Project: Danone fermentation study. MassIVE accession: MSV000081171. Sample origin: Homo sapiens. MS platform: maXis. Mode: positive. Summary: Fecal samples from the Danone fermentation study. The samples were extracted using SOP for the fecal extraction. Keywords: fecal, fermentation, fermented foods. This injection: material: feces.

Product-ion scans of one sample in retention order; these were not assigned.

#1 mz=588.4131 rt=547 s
#Product m/z  Relative intensity
81.0295  621
117.0921  877
175.1300  337
186.1248  1000
215.1432  599
244.1603  417
247.1611  342
247.8326  888
380.7470  321
409.2654  449
438.2858  385
447.2948  390
448.2923  369
563.3751  792

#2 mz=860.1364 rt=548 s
#Product m/z  Relative intensity
117.0907  1000
175.1333  546
186.1246  439
215.1451  570
233.1751  432
244.1652  623
273.1870  702
447.2961  438
505.3388  461
563.3809  519
621.4214  479
679.4617  562
737.5048  451
858.5774  449

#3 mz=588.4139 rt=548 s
#Product m/z  Relative intensity
117.0922  741
157.1031  559
186.1250  814
215.1471  523
244.1664  550
247.8317  773
248.1697  577
267.1798  1000
273.1912  527
305.8741  536
306.2119  400
389.2519  750
409.2677  705
447.2987  950

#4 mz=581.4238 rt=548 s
#Product m/z  Relative intensity
81.0313  1000
117.0914  784
186.1258  344
215.1458  491
244.1694  397
247.8335  661
371.2415  365
380.2502  363
389.2480  547
409.2674  408
447.2983  349
496.3321  531
505.3329  469
579.5513  371

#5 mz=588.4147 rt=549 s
#Product m/z  Relative intensity
81.0312  812
117.0899  485
186.1258  673
215.1428  665
233.1732  504
247.8321  607
248.1644  419
267.1763  1000
273.1843  427
305.8755  681
380.2510  504
389.2501  634
447.2903  792
563.3789  500

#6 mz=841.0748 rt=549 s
#Product m/z  Relative intensity
87.0446  595
88.0473  160
115.0737  165
203.1276  215
233.1763  171
261.1665  227
365.1370  162
791.5214  242
820.5513  505
821.0560  515
837.5595  204
838.5970  271
839.2419  165
841.0828  1000

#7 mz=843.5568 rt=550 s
#Product m/z  Relative intensity
87.0440  193
203.1304  35
229.1460  35
258.1664  41
337.1056  66
820.5639  54
821.0563  57
840.5978  63
840.9069  46
841.0796  366
841.2318  43
841.5827  444
841.9317  57
843.5573  1000

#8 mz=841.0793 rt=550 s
#Product m/z  Relative intensity
81.0310  140
87.0443  737
99.0785  225
175.1323  139
203.1264  170
233.1745  208
337.1069  172
487.3255  116
820.5508  328
821.0572  334
821.5707  125
838.6069  198
839.1169  207
841.0764  1000

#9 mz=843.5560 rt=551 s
#Product m/z  Relative intensity
81.0303  31
87.0440  133
203.1297  40
258.1660  32
337.1050  40
820.5518  60
821.0687  43
821.5578  36
840.6091  33
841.0821  270
841.2316  35
841.5828  396
841.9178  80
843.5587  1000

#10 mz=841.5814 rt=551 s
#Product m/z  Relative intensity
87.0445  380
88.0480  73
115.0765  71
175.1344  94
203.1299  194
791.5274  102
792.0272  93
820.5539  377
821.0476  176
821.5575  106
838.6084  233
839.1174  85
839.5881  183
841.5804  1000

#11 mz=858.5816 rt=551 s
#Product m/z  Relative intensity
87.0443  370
117.0906  678
175.1329  507
215.1449  365
273.1877  500
331.2293  359
389.2496  354
447.2929  616
505.3343  388
563.3743  482
621.4202  415
679.4595  443
737.5056  364
858.5814  1000

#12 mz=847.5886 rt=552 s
#Product m/z  Relative intensity
87.0452  94
99.0798  79
101.0952  52
108.0856  52
115.0765  75
117.0910  131
175.1331  167
233.1740  129
821.0531  72
843.5550  781
844.0599  1000
844.5602  644
845.0590  293
845.5576  106

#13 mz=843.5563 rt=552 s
#Product m/z  Relative intensity
81.0296  38
87.0444  132
157.1237  35
200.1219  55
203.1287  46
229.1440  52
337.1036  55
820.5544  89
839.9201  37
840.9131  52
841.0776  338
841.5817  429
841.9124  67
843.5551  1000

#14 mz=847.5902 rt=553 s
#Product m/z  Relative intensity
87.0436  129
108.0863  43
117.0904  84
175.1329  186
233.1757  84
262.1971  48
820.5532  46
821.0606  60
821.5595  43
843.5547  630
844.0593  1000
844.5635  667
845.0590  286
845.5587  94

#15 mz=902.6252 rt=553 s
#Product m/z  Relative intensity
87.0436  80
99.0793  81
175.1326  65
623.2478  96
898.5905  59
898.6639  81
899.2829  65
899.6120  123
899.6761  191
899.9533  67
899.9933  57
900.1475  185
900.6623  244
902.6226  1000

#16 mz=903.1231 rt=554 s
#Product m/z  Relative intensity
117.0918  65
175.1337  35
621.4216  36
623.2453  41
853.5970  41
891.6279  41
899.2921  47
899.6589  112
900.1542  147
900.6568  183
901.1438  79
901.5482  135
901.6164  215
903.1307  1000

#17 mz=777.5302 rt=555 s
#Product m/z  Relative intensity
81.0293  47
87.0448  119
117.0785  39
117.0906  55
123.1212  40
175.1313  47
186.1219  42
203.1273  47
235.1607  45
264.1777  43
774.5457  58
775.0571  144
775.5605  238
777.5344  1000

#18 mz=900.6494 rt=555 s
#Product m/z  Relative intensity
87.0447  384
117.0901  434
233.1747  371
313.1993  192
563.3730  163
587.5561  224
621.4203  247
624.2521  174
795.5452  282
842.2565  224
897.6592  481
898.6666  237
899.1329  184
900.6592  1000

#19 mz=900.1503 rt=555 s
#Product m/z  Relative intensity
99.0809  210
175.1316  219
233.1750  260
447.2931  197
505.3359  178
563.3751  191
621.4171  335
679.4600  187
737.4995  180
814.5329  170
841.9184  296
896.7148  165
897.6631  339
900.1469  1000

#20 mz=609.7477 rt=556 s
#Product m/z  Relative intensity
81.0318  105
175.1329  97
186.1244  147
267.1778  50
273.1845  49
286.8645  47
313.1948  52
389.2503  69
447.2915  74
563.3763  54
576.5425  54
606.4280  59
607.4185  53
609.7458  1000

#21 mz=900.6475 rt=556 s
#Product m/z  Relative intensity
115.0749  101
117.0919  337
175.1363  181
389.2516  153
447.2885  127
505.3242  97
621.4155  147
679.4586  174
680.4516  100
795.5523  137
841.9238  101
897.6514  129
899.1373  126
900.6486  1000

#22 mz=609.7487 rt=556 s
#Product m/z  Relative intensity
81.0308  72
117.0920  43
157.1252  50
175.1360  30
247.8290  62
273.1934  46
305.8740  36
306.2083  32
389.2543  43
438.2985  51
447.2937  31
505.3389  38
563.3818  70
609.7502  1000

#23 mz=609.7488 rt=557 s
#Product m/z  Relative intensity
87.0421  28
117.0921  75
157.1268  27
175.1340  27
233.1707  33
247.8321  61
267.1779  53
389.2476  57
447.2930  53
467.8129  27
563.3812  29
564.3947  27
607.7703  29
609.7484  1000

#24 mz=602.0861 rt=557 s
#Product m/z  Relative intensity
117.0927  867
175.1346  630
186.1269  1000
255.1546  464
267.1850  674
305.8704  525
313.1963  392
365.1342  702
389.2575  608
409.2709  387
447.2904  956
467.3091  674
583.3910  403
599.4105  403

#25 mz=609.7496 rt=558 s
#Product m/z  Relative intensity
81.0297  35
117.0922  54
175.1305  33
186.1246  40
233.1774  31
244.1659  30
247.8268  33
267.1808  33
306.2120  30
329.1962  25
389.2478  28
447.2931  37
607.7660  26
609.7476  1000

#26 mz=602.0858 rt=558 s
#Product m/z  Relative intensity
81.0320  393
99.0828  348
117.0907  1000
157.1039  297
157.1243  336
175.1327  388
186.1257  414
215.1448  351
244.1644  495
247.8314  575
255.1581  306
273.1880  771
302.2096  381
505.3322  582

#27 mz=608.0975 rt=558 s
#Product m/z  Relative intensity
81.0326  466
99.0798  573
186.1251  1000
233.1701  366
244.1636  530
247.8280  509
248.1660  672
267.1780  543
380.2470  479
380.7469  358
389.2524  427
438.7951  345
447.2938  414
563.3832  461

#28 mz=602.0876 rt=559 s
#Product m/z  Relative intensity
81.0299  344
115.0727  351
117.0908  511
175.1323  1000
186.1231  518
215.1480  503
247.8310  389
267.1767  422
380.2462  456
389.2536  437
409.2751  346
438.2862  379
447.2914  840
467.3026  377

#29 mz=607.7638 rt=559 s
#Product m/z  Relative intensity
81.0309  900
117.0899  1000
157.1238  812
175.1298  806
186.1241  833
247.8277  817
248.1662  670
267.1786  670
273.1881  707
325.2182  602
389.2502  858
467.3133  586
505.3309  827
563.3764  974

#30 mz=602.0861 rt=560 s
#Product m/z  Relative intensity
81.0318  546
117.0906  1000
157.1068  461
175.1319  465
186.1262  570
215.1464  655
233.1729  491
244.1656  957
247.8303  543
267.1781  614
273.1867  482
389.2556  500
447.2929  609
599.4014  489
